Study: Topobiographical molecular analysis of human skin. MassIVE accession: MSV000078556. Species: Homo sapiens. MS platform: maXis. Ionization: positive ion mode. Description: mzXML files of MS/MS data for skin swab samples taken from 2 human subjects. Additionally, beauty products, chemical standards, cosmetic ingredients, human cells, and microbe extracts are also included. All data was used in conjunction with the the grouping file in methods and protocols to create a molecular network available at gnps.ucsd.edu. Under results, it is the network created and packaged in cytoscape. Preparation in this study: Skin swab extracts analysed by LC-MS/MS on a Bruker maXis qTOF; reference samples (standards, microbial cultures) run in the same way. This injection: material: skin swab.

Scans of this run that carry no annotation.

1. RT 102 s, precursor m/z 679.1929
{365.1331, 100},{337.1024, 51},{366.1366, 34},{338.1074, 16},{339.1117, 5},{583.4925, 5},{433.9469, 4},{217.1265, 4},{314.3835, 4},{368.2473, 3},{106.0377, 3},{338.0760, 3},{383.1486, 3},{262.9261, 3}

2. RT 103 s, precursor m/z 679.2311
{365.1330, 100},{337.1016, 53},{366.1374, 27},{338.1054, 16},{339.1031, 6},{368.1368, 5},{367.1379, 5},{335.0965, 4},{105.0329, 3},{521.0722, 3},{591.0521, 3},{123.0287, 3},{465.9811, 3},{600.3494, 3}

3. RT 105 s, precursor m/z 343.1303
{163.0727, 100},{105.0324, 31},{164.0770, 18},{106.0349, 7},{119.0870, 3}

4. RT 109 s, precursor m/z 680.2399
{365.1332, 100},{337.1017, 52},{366.1353, 28},{367.1361, 7},{338.1033, 7}

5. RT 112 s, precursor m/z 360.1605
{163.0732, 100},{105.0315, 25},{164.0768, 15},{321.1083, 5},{106.0367, 4},{159.0392, 4},{167.0839, 3}

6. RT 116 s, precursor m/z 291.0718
{139.0375, 100},{123.0420, 57},{165.0529, 22},{147.0413, 17},{207.0628, 17},{201.1098, 8},{119.0472, 6},{140.0412, 5},{105.0675, 5},{163.0429, 5},{137.0576, 4},{169.0448, 4},{163.0761, 4},{125.0473, 4}

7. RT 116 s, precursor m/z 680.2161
{365.1331, 100},{337.1026, 63},{366.1379, 27},{338.1060, 15},{367.1383, 6}

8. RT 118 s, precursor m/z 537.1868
{337.1022, 100},{338.1050, 38},{175.1351, 10},{336.0981, 10},{336.7800, 8},{288.9770, 8},{191.1235, 8},{218.0739, 8},{139.0347, 7},{225.1051, 7},{324.8724, 7},{334.0927, 7},{356.1924, 7},{258.0552, 7}

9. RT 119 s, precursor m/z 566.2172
{365.1333, 100},{366.1348, 41},{205.0365, 11},{225.0638, 8},{139.0362, 8},{183.0339, 8},{277.0870, 8},{367.0313, 8},{266.9518, 7},{472.0737, 7},{506.0869, 7},{265.1045, 7},{361.1399, 7},{361.2759, 7}

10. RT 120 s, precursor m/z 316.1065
{149.0584, 100},{105.0323, 31},{177.0897, 15},{150.0592, 10},{106.0331, 5},{115.9533, 4},{145.0641, 4},{275.2599, 4},{227.9693, 4},{123.0375, 3},{151.0665, 3},{273.0675, 3},{314.1536, 3},{314.1969, 3}

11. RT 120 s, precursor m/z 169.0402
{141.0517, 100},{109.0254, 37},{111.0049, 16},{126.0279, 14},{109.0628, 11},{111.0425, 8},{123.0750, 6},{151.0707, 6},{156.9924, 6},{167.1020, 6},{138.0417, 6},{142.0175, 6},{167.0729, 6},{112.0475, 6}

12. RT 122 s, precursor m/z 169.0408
{141.0518, 100},{111.0063, 20},{109.0262, 14},{142.0561, 13},{111.0425, 10},{125.0588, 10},{126.0273, 9},{151.0351, 9},{130.0043, 9},{113.9602, 6},{107.0912, 6},{126.9696, 6},{110.0300, 6},{88.1193, 5}

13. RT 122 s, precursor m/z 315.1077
{149.0577, 100},{177.0892, 25},{105.0311, 25},{313.1591, 17},{150.0592, 12},{106.0357, 9},{223.0550, 5},{298.1057, 5},{178.0936, 4},{195.1075, 4},{123.0463, 4},{194.0786, 4},{169.0480, 4},{241.0198, 4}

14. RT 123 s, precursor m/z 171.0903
{169.0471, 100},{141.0527, 69},{109.0264, 37},{126.0287, 30},{142.0574, 17},{111.0095, 11},{109.0648, 9},{125.0587, 8},{96.0191, 8},{127.0749, 7},{121.0542, 7},{107.0330, 6},{130.9658, 6},{151.0355, 6}

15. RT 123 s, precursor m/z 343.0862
{163.0733, 100},{105.0320, 45},{164.0756, 20},{106.0337, 12},{181.0479, 10},{182.0464, 10},{193.0495, 5},{177.0902, 5},{121.1001, 4},{199.0259, 4},{341.1560, 4},{105.0696, 4},{148.0485, 4},{245.0552, 4}

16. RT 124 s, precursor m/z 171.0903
{169.0484, 100},{141.0525, 69},{126.0602, 16},{109.0257, 15},{126.0292, 14},{123.0434, 13},{142.0555, 13},{125.0577, 12},{151.0391, 11},{138.0430, 10},{109.0656, 10},{96.0250, 9},{97.0623, 9},{124.0811, 9}

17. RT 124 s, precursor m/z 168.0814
{149.1152, 100},{117.0892, 28},{141.0517, 25},{111.0066, 17},{131.1045, 17},{150.1182, 17},{148.0703, 9},{125.0582, 9},{126.0277, 7},{112.0437, 6},{151.0496, 6},{153.0959, 6},{157.0671, 6},{134.9916, 6}

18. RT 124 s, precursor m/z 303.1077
{137.0581, 100},{122.0335, 15},{241.0815, 11},{152.0581, 8},{94.0380, 8},{138.0622, 8},{149.0614, 6},{153.0709, 5},{217.0504, 5},{151.0731, 5},{301.0547, 5},{197.0646, 5},{237.0851, 5},{275.1317, 5}

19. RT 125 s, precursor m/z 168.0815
{149.1153, 100},{117.0880, 19},{111.0063, 13},{131.1064, 13},{141.0532, 11},{121.0498, 9},{126.0294, 8},{125.0576, 8},{150.1184, 8},{127.0391, 5},{107.0865, 5},{109.0266, 5},{112.0451, 5},{114.0005, 5}

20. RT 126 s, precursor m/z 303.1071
{137.0573, 100},{138.0605, 29},{122.0332, 21},{94.0396, 13},{169.0661, 10},{181.0600, 9},{153.0689, 8},{285.2794, 7},{273.1090, 7},{152.0611, 6},{201.0618, 6},{174.0738, 6},{271.0867, 6},{154.9440, 6}

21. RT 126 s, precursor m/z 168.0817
{149.1157, 100},{131.1031, 47},{117.0873, 33},{150.1191, 18},{132.1059, 13},{87.9589, 9},{121.0520, 9},{141.0540, 9},{148.0751, 8},{149.9657, 8},{151.0120, 8},{107.0906, 8},{109.0624, 8},{112.0442, 8}

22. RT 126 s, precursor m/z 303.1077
{137.0583, 100},{122.0342, 21},{138.0609, 12},{152.0589, 8},{273.1102, 8},{94.0391, 7},{241.0824, 4},{285.2775, 4},{213.0876, 4}

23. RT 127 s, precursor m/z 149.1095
{105.0308, 100},{110.0612, 40},{137.0506, 35},{117.0713, 26},{136.0423, 25},{131.1021, 23},{113.9601, 22},{122.0119, 22},{103.0536, 20},{106.0342, 20},{117.0904, 20},{124.0097, 20}

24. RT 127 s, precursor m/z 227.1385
{167.1156, 100},{168.1166, 18},{163.9415, 14},{171.1014, 14},{209.1477, 13},{212.1024, 12},{111.0516, 11},{185.0432, 10},{198.0538, 10},{149.0579, 10},{186.9494, 10},{121.0634, 10},{147.0800, 9},{207.1113, 9}

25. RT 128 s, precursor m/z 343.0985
{163.0733, 100},{105.0319, 38},{164.0789, 10},{106.0355, 7},{341.1533, 6},{165.0504, 6},{193.0471, 4},{168.0877, 4},{328.0982, 4},{341.1032, 4},{229.9245, 4},{123.0385, 4},{149.0577, 4},{302.0282, 4}

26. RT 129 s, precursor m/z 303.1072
{137.0578, 100},{122.0368, 15},{94.0406, 12},{138.0615, 9},{153.0685, 7},{273.1066, 5},{152.0605, 4},{197.0593, 4},{241.0912, 4},{285.1143, 4},{285.2712, 4},{115.0494, 3},{178.0439, 3},{202.0214, 3}

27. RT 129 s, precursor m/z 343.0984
{163.0740, 100},{105.0322, 53},{164.0751, 18},{106.0365, 8},{125.0591, 7},{153.0540, 7},{193.0433, 6},{185.0771, 6},{182.0535, 5},{281.0725, 5},{341.1436, 5},{195.0741, 4},{181.0488, 4},{186.0914, 4}

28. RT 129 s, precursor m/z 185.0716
{153.0527, 100},{125.0575, 32},{154.0596, 31},{170.0562, 10},{123.0408, 7},{111.0419, 7},{155.0632, 7},{137.0553, 6},{95.0098, 6},{110.0336, 6},{141.0870, 5},{97.9648, 5},{105.0309, 5},{149.0905, 5}

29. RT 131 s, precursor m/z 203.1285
{142.1223, 100},{100.1099, 57},{114.1247, 41},{125.0947, 31},{97.0654, 21},{107.0823, 21},{110.9726, 21},{147.1138, 21},{168.1037, 20},{130.1208, 19},{145.0257, 19},{181.9650, 19},{124.1116, 18},{143.1180, 18}

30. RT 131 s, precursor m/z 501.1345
{137.0553, 100},{331.1305, 97},{219.0224, 82},{419.0962, 79},{423.0330, 79},{213.0069, 74},{259.1455, 74},{209.0406, 71},{210.0373, 68},{229.9066, 68},{141.1163, 65},{259.0975, 65},{114.0982, 62},{233.1040, 62}

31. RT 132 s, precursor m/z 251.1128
{221.0443, 100},{233.0650, 77},{113.0621, 53},{160.9934, 53},{203.0422, 53},{116.0591, 51},{219.0675, 49},{225.1057, 47},{240.9273, 47},{235.1362, 45},{131.0820, 43},{207.1029, 43},{138.0604, 42},{205.0708, 42}

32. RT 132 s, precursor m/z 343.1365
{163.0740, 100},{105.0317, 35},{164.0755, 15},{106.0348, 7},{165.0779, 5},{283.1799, 5},{211.0355, 3},{181.0464, 3},{225.0758, 3},{335.1222, 3},{233.0737, 3}

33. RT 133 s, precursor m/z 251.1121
{219.0558, 100},{233.0685, 79},{137.0577, 69},{146.1053, 62},{249.1024, 62},{142.0532, 58},{119.0480, 52},{154.9911, 52},{191.0687, 50},{139.0738, 46},{235.0997, 46},{111.0774, 44},{189.1306, 44},{191.0137, 44}

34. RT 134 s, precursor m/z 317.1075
{149.0582, 100},{209.0794, 41},{263.0889, 28},{197.0782, 20},{177.0895, 20},{194.0537, 19},{227.0904, 18},{281.0994, 17},{150.0600, 14},{105.0328, 13},{251.0882, 13},{210.0802, 10},{185.0790, 8},{195.0590, 8}

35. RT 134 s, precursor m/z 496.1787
{185.0785, 100},{153.0538, 37},{281.0981, 36},{227.0876, 33},{317.1217, 30},{209.0774, 25},{299.1109, 21},{133.0478, 15},{251.0852, 14},{194.0531, 14},{154.0610, 13},{125.0577, 12},{170.0549, 12},{197.0804, 12}

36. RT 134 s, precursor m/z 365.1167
{167.0682, 100},{123.0419, 18},{243.0976, 17},{313.1059, 16},{333.1354, 12},{211.0759, 11},{160.1167, 9},{122.0348, 9},{191.0703, 9},{225.0460, 8},{153.0689, 8},{283.0996, 8},{95.0476, 7},{159.0794, 7}

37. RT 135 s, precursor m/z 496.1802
{185.0785, 100},{153.0520, 32},{317.1219, 26},{209.0792, 24},{227.0903, 18},{281.1006, 18},{154.0579, 17},{186.0801, 14},{299.1099, 12},{133.0489, 12},{170.0547, 11},{197.0799, 11},{347.1270, 10},{125.0566, 9}

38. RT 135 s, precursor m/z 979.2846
{501.1553, 100},{502.1605, 24},{498.1459, 11},{503.1649, 8},{496.1981, 7},{737.2250, 6},{317.1136, 6},{317.0865, 6},{737.7239, 6},{347.1236, 5},{497.2077, 5},{504.1748, 5},{455.1059, 5},{776.9741, 5}

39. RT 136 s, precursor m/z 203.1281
{142.1212, 100},{125.0935, 44},{114.1269, 22},{143.1060, 22},{107.0848, 15},{139.1113, 13},{123.0782, 13},{168.1020, 13},{125.1148, 12},{169.0811, 12},{153.0861, 12},{159.9432, 10},{201.1070, 10},{119.0892, 9}

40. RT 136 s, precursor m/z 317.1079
{149.0579, 100},{105.0316, 45},{177.0882, 30},{150.0622, 11},{106.0406, 11},{251.0884, 10},{185.0784, 9},{182.0558, 9},{197.0757, 9},{195.0620, 8},{246.9887, 8},{209.0777, 8},{227.0875, 8},{178.0933, 7}

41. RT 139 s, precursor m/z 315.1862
{149.0581, 100},{105.0315, 23},{177.0905, 11},{313.1589, 7},{106.0337, 7},{150.0603, 7},{178.0917, 4},{144.0815, 4},{271.1162, 4},{221.1064, 4},{137.0902, 4},{98.0323, 3},{155.1049, 3},{297.1933, 3}

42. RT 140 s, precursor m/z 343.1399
{163.0739, 100},{105.0319, 35},{164.0744, 20},{341.1836, 6},{328.1776, 4},{106.0379, 4},{182.0857, 4},{253.0211, 4},{140.9770, 3},{149.0614, 3},{133.0812, 3},{315.0538, 3},{281.2026, 3},{181.0516, 3}

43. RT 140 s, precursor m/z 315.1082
{149.0583, 100},{105.0312, 39},{177.0885, 21},{150.0610, 13},{313.1609, 9},{106.0332, 5},{132.0580, 5},{257.9946, 5},{261.1657, 5},{139.0292, 4},{263.0842, 4},{286.1081, 4},{91.0510, 4},{277.1797, 4}

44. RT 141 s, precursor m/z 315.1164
{149.0578, 100},{105.0319, 26},{313.1584, 22},{177.0886, 16},{150.0622, 12},{106.0380, 8},{279.1592, 6},{265.1413, 6},{129.0548, 5},{169.1185, 5},{305.0939, 5},{144.9778, 4},{268.0997, 4},{294.1097, 4}

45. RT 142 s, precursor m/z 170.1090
{152.1047, 100},{153.1036, 9},{127.0981, 7},{155.0668, 6},{134.0936, 6},{159.0679, 6},{112.0748, 5},{135.0725, 5},{111.0417, 4},{160.0512, 4},{139.9778, 4},{148.0170, 4},{149.9511, 4},{124.1092, 4}

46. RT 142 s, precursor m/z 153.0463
{125.0574, 100},{93.0325, 33},{126.0612, 14},{125.0961, 13},{134.0922, 11},{96.0483, 10},{143.0524, 9},{134.0485, 8},{123.0816, 7},{124.0452, 7},{114.9769, 7},{93.0693, 7},{105.0341, 6},{110.0937, 6}

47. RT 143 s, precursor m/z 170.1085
{152.1052, 100},{159.0668, 15},{151.0720, 13},{153.1095, 12},{156.0956, 12},{123.0772, 10},{124.1105, 9},{140.0579, 9},{154.0667, 8},{140.0390, 8},{140.9817, 7},{143.0715, 7},{107.1051, 7},{143.0525, 7}

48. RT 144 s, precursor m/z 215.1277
{155.1032, 100},{199.0401, 67},{195.0520, 39},{208.0883, 39},{139.0526, 36},{129.0526, 35},{209.0070, 35},{127.0772, 33},{136.0749, 33},{105.0289, 32},{125.9814, 32},{137.0880, 32},{138.1001, 31},{197.1233, 31}

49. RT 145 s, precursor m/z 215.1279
{154.1212, 100},{155.1055, 74},{172.1284, 27},{123.0816, 26},{109.0957, 23},{158.9891, 23},{155.0479, 22},{167.0667, 21},{110.9726, 20},{165.0651, 20},{93.0712, 19},{125.0970, 19},{167.1020, 19},{173.1281, 19}

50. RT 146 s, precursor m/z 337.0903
{335.1484, 100},{329.2013, 23},{242.0642, 13},{243.0209, 12},{263.0939, 12},{294.1678, 12},{205.0878, 12},{255.1285, 12},{313.1123, 11},{167.1431, 10},{317.1435, 10},{150.9974, 9},{171.0989, 9},{149.1294, 9}

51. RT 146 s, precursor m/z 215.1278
{155.1051, 100},{154.1196, 24},{172.1276, 18},{156.1082, 17},{183.1012, 12},{137.0916, 12},{96.0893, 10},{126.1278, 9},{191.0822, 9},{174.1282, 9},{105.0301, 8},{95.0840, 8},{150.0631, 8},{127.1108, 8}

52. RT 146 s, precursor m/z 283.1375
{281.1331, 100},{266.1436, 35},{265.1378, 32},{145.0999, 23},{149.1318, 23},{223.1292, 21},{265.0484, 20},{179.0854, 20},{183.0285, 20},{167.1122, 19},{214.1836, 19},{230.0469, 19},{265.2589, 19},{111.0752, 18}

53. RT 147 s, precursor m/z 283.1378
{265.1412, 100},{281.1350, 96},{105.0288, 49},{79.0295, 43},{263.1197, 43},{247.2317, 42},{215.0224, 40},{135.1141, 39},{235.0477, 39},{268.2561, 36},{121.0629, 35},{187.1697, 35},{227.0486, 35},{250.0477, 35}

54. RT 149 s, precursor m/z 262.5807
{251.0837, 100},{133.1018, 37},{227.0767, 30},{247.1281, 29},{199.1091, 29},{145.1012, 28},{207.1028, 27},{200.1312, 26},{111.0501, 22},{127.0772, 22},{243.1511, 22},{244.1242, 22},{260.0876, 20},{185.0758, 19}

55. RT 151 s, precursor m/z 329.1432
{149.0582, 100},{107.0480, 42},{105.0311, 22},{197.0943, 16},{233.0780, 16},{327.1771, 15},{149.0932, 15},{233.1149, 14},{145.0664, 14},{173.0572, 11},{167.1405, 10},{173.0941, 10},{174.0638, 10},{275.1280, 10}

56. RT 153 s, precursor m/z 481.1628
{137.0575, 100},{315.1190, 47},{297.1075, 23},{265.0882, 18},{463.1679, 18},{337.1085, 16},{122.0353, 14},{107.0488, 13},{161.0601, 13},{194.0685, 13},{316.1198, 13},{285.1066, 12},{284.0883, 10},{298.1146, 10}

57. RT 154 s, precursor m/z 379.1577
{223.0785, 100},{279.1494, 90},{337.0994, 90},{143.0739, 83},{259.1103, 83},{355.1927, 83},{354.2365, 80},{357.0485, 77},{123.0441, 73},{248.0616, 73},{283.0862, 73},{298.0749, 73},{321.2098, 73},{155.0702, 70}

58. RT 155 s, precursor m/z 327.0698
{175.0385, 100},{285.2757, 97},{325.1563, 96},{123.0418, 85},{147.0422, 67},{189.0532, 67},{177.0525, 65},{119.0444, 57},{286.2866, 57},{217.0481, 55},{309.0782, 49},{226.1730, 40},{216.0499, 37},{229.0452, 36}

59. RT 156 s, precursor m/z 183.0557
{123.0422, 100},{155.0688, 60},{153.0532, 42},{170.0550, 33},{140.0446, 20},{125.0571, 17},{156.0728, 12},{154.0625, 12},{181.0466, 12},{181.0936, 10},{124.0476, 9},{95.0479, 9},{127.0406, 8},{96.0515, 7}

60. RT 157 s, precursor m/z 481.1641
{137.0578, 100},{315.1202, 68},{285.1118, 16},{297.1120, 16},{316.1188, 16},{205.0621, 15},{163.0761, 13},{122.0361, 11},{161.0581, 10},{221.0551, 10},{229.0120, 10},{327.1051, 9},{224.0805, 9},{206.0646, 9}

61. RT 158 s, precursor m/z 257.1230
{111.0785, 100},{95.0824, 95},{99.0427, 88},{163.0715, 72},{200.0988, 65},{150.0655, 63},{195.1008, 61},{245.1018, 56},{177.0914, 53},{151.1097, 49},{177.1206, 49},{169.1167, 47},{112.0811, 46},{115.0323, 46}

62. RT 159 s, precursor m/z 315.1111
{149.0584, 100},{105.0319, 42},{177.0885, 24},{150.0602, 22},{313.1607, 8},{106.0354, 7},{129.0728, 5},{114.9684, 5},{151.0658, 4},{206.1083, 4},{243.1324, 4},{285.1738, 4},{291.0694, 4},{128.1394, 4}

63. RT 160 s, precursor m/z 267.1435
{249.1093, 100},{265.1374, 54},{250.1116, 27},{207.0955, 26},{187.0737, 15},{231.1347, 13},{175.0746, 11},{147.0452, 11},{141.0694, 10},{233.1100, 10},{109.0998, 10},{208.0941, 10},{116.0603, 9},{115.0527, 9}

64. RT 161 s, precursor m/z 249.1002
{187.0708, 100},{159.0777, 60},{189.0904, 50},{128.0614, 48},{231.0995, 43},{115.0523, 39},{204.0773, 35},{141.0680, 33},{219.0989, 25},{157.0633, 25},{133.0625, 22},{117.0673, 22},{199.0724, 21},{116.0594, 20}

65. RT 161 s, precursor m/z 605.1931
{365.1342, 100},{265.1374, 60},{602.7093, 59},{602.2112, 51},{250.1128, 49},{366.1413, 48},{267.1503, 35},{249.1111, 33},{397.1163, 29},{471.1109, 27},{241.0846, 26},{418.0954, 26},{299.0951, 25},{396.6529, 25}

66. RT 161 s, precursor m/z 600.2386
{249.1095, 100},{267.1200, 57},{250.1124, 24},{268.1223, 15},{187.0753, 12},{159.0794, 12},{251.1215, 10},{205.0782, 8},{131.0835, 8},{231.0974, 8},{188.0765, 7},{365.1271, 7},{189.0882, 7},{269.1327, 6}

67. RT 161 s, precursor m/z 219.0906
{189.0905, 100},{159.0789, 54},{115.0529, 51},{145.0610, 39},{128.0621, 30},{201.0898, 30},{131.0822, 29},{174.0637, 29},{191.1037, 29},{105.0329, 22},{169.0633, 21},{157.0653, 19},{190.0923, 18},{129.0663, 18}

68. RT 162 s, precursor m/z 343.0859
{163.0735, 100},{105.0318, 45},{181.0451, 12},{164.0768, 11},{106.0351, 7},{199.0560, 6},{107.0392, 5},{193.0495, 5},{341.1945, 5},{194.0812, 4},{311.0961, 4},{153.0516, 4},{109.0644, 4},{233.0583, 4}

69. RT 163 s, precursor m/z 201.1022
{111.0419, 100},{199.1259, 83},{129.0528, 81},{101.0578, 48},{183.1009, 24},{147.0583, 22},{172.1302, 19},{181.0858, 18},{141.0902, 15},{109.0956, 13},{112.0474, 12},{113.0430, 12},{113.0958, 12},{180.1244, 12}

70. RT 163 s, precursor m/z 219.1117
{201.1081, 100},{111.0423, 87},{129.0515, 83},{101.0571, 27},{105.0316, 24},{189.0882, 23},{183.0977, 22},{115.0527, 17},{131.0526, 15},{112.0467, 14},{197.0059, 13},{155.1059, 13},{191.1014, 13},{155.0590, 12}

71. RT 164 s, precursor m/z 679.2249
{365.1335, 100},{337.1017, 32},{366.1366, 29},{338.1090, 10},{367.1420, 7},{419.1340, 4},{335.1053, 4},{365.1887, 4},{219.0909, 3}

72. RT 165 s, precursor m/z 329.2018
{149.0572, 100},{105.0323, 45},{317.0532, 31},{158.0938, 22},{327.2111, 21},{311.2050, 19},{175.1155, 18},{207.0690, 18},{302.2082, 16},{327.0714, 16},{295.1552, 15},{137.0600, 14},{138.0417, 14},{225.0460, 14}

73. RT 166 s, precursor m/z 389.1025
{387.1381, 100},{192.0393, 87},{386.2281, 82},{187.0746, 63},{299.0380, 63},{193.0369, 59},{289.0481, 56},{204.0698, 54},{189.0896, 50},{209.0818, 50},{115.0729, 48},{268.2073, 48},{279.1280, 46},{148.9571, 44}

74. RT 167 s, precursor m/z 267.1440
{265.1388, 100},{265.1023, 37},{207.0611, 19},{163.1193, 15},{127.1108, 15},{209.1162, 15},{205.1162, 14},{264.7831, 14},{153.1156, 13},{155.1048, 12},{161.1346, 12},{213.0590, 12},{221.1527, 12},{234.1524, 12}

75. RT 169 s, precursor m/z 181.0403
{153.0534, 100},{171.0655, 64},{95.0469, 47},{154.0575, 35},{155.0727, 30},{123.0046, 25},{137.0646, 24},{164.1646, 24},{125.0369, 22},{135.0425, 22},{108.0185, 21},{166.0269, 21},{91.0490, 20},{99.0428, 20}

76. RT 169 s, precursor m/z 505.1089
{502.1250, 100},{181.0490, 80},{344.1084, 69},{265.1382, 66},{291.0353, 52},{165.0216, 43},{502.1721, 43},{428.1023, 39},{90.9524, 38},{91.0491, 38},{162.0293, 38},{294.0723, 38},{376.0909, 38},{98.9735, 36}

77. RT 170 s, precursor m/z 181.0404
{171.0644, 100},{123.0044, 49},{95.0126, 46},{153.0522, 43},{123.0423, 39},{110.0363, 38},{113.9623, 31},{172.0703, 28},{141.9570, 26},{150.0193, 26},{171.0313, 25},{131.0455, 24},{91.0510, 22},{93.0701, 22}

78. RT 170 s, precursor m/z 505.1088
{502.6088, 100},{183.0501, 83},{265.1348, 76},{390.1425, 74},{181.0485, 67},{337.0976, 67},{377.1520, 57},{182.0502, 54},{209.1479, 54},{211.1278, 52},{394.0952, 52},{326.0992, 50},{237.0270, 48},{279.1161, 48}

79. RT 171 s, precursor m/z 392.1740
{260.1473, 100},{172.0579, 34},{261.1515, 27},{251.0455, 27},{160.0607, 25},{189.0623, 15},{347.1494, 13},{153.0664, 10},{188.0519, 10},{105.0634, 9},{186.0734, 9},{236.2440, 9},{243.1424, 9},{137.0553, 9}

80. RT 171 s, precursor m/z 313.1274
{149.0581, 100},{105.0305, 17},{133.0654, 15},{177.0905, 11},{105.0703, 10},{183.0802, 9},{293.1322, 8},{150.0581, 7},{123.0820, 6},{237.0871, 6},{293.2136, 6},{295.0889, 6},{311.0366, 6},{265.1164, 5}

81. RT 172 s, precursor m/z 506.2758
{453.2505, 100},{147.0442, 51},{191.0717, 44},{454.2432, 34},{235.0968, 23},{411.1925, 22},{455.2510, 19},{148.0482, 17},{412.1972, 15},{279.1227, 15},{190.0886, 14},{103.0187, 14},{145.0651, 13},{189.0909, 13}

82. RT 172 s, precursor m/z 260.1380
{245.1338, 100},{114.0599, 84},{227.1608, 78},{160.0571, 76},{201.1097, 56},{228.1042, 56},{109.0997, 53},{105.0415, 51},{156.1043, 51},{225.1434, 51},{189.1332, 49},{241.1061, 49},{123.0749, 47},{205.0734, 47}

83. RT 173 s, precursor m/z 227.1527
{209.1522, 100},{151.1106, 51},{109.0986, 48},{127.1113, 44},{191.1397, 41},{123.0794, 31},{169.1202, 25},{133.1006, 23},{127.0719, 23},{167.1402, 22},{137.0949, 20},{173.1300, 20},{119.0841, 19},{135.0765, 17}

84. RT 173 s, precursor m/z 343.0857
{163.0733, 100},{105.0315, 61},{182.1028, 32},{181.0457, 17},{106.0355, 9},{325.0867, 8},{164.0774, 6},{154.0716, 5},{185.1133, 5},{327.0793, 4},{302.0940, 4},{323.1725, 4},{182.0509, 4},{341.1876, 4}

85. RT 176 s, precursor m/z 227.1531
{127.1093, 100},{209.1513, 93},{109.0990, 79},{151.1087, 72},{167.1422, 53},{149.1284, 36},{191.1409, 35},{123.0776, 32},{135.0799, 31},{125.0947, 29},{133.0992, 25},{173.1299, 23},{169.1212, 22},{210.1554, 20}

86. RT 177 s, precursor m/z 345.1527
{185.1128, 100},{163.0732, 48},{105.0314, 18},{186.1151, 13},{137.0584, 7},{164.0771, 4},{182.1043, 4},{191.0291, 3}

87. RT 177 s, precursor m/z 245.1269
{171.1003, 100},{227.1231, 79},{125.0941, 59},{189.1094, 57},{228.1237, 44},{107.0823, 26},{237.0955, 21},{172.1042, 20},{143.1077, 15},{153.0870, 13},{190.1143, 13},{185.1135, 12},{126.0961, 12},{177.0795, 11}

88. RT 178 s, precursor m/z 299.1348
{135.0782, 100},{129.0521, 46},{107.0840, 41},{177.0887, 32},{111.0422, 31},{147.0621, 31},{105.0697, 22},{165.0756, 20},{91.0533, 18},{257.2477, 15},{119.0849, 14},{136.0820, 12},{105.0322, 8},{148.0664, 7}

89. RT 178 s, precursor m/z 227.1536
{209.1523, 100},{109.1001, 53},{173.1297, 32},{191.1405, 30},{151.1116, 29},{137.0928, 26},{171.0993, 23},{99.0788, 22},{169.1222, 22},{127.1095, 21},{133.0999, 19},{149.0936, 15},{153.0894, 15},{139.1103, 14}

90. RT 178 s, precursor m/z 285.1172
{191.0738, 100},{129.0502, 66},{247.1290, 66},{165.0879, 56},{214.0853, 53},{229.0961, 47},{201.0870, 44},{204.0894, 44},{205.1160, 44},{251.0702, 44},{127.0793, 42},{135.0770, 42},{153.1228, 42},{189.1221, 42}

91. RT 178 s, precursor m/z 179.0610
{147.0409, 100},{163.1303, 100},{107.0689, 71},{161.0576, 42},{105.0329, 23},{177.0890, 23},{118.0406, 22},{119.0477, 22},{133.0627, 19},{148.0441, 19},{107.0480, 17},{105.0688, 15},{154.0731, 15},{135.0441, 14}
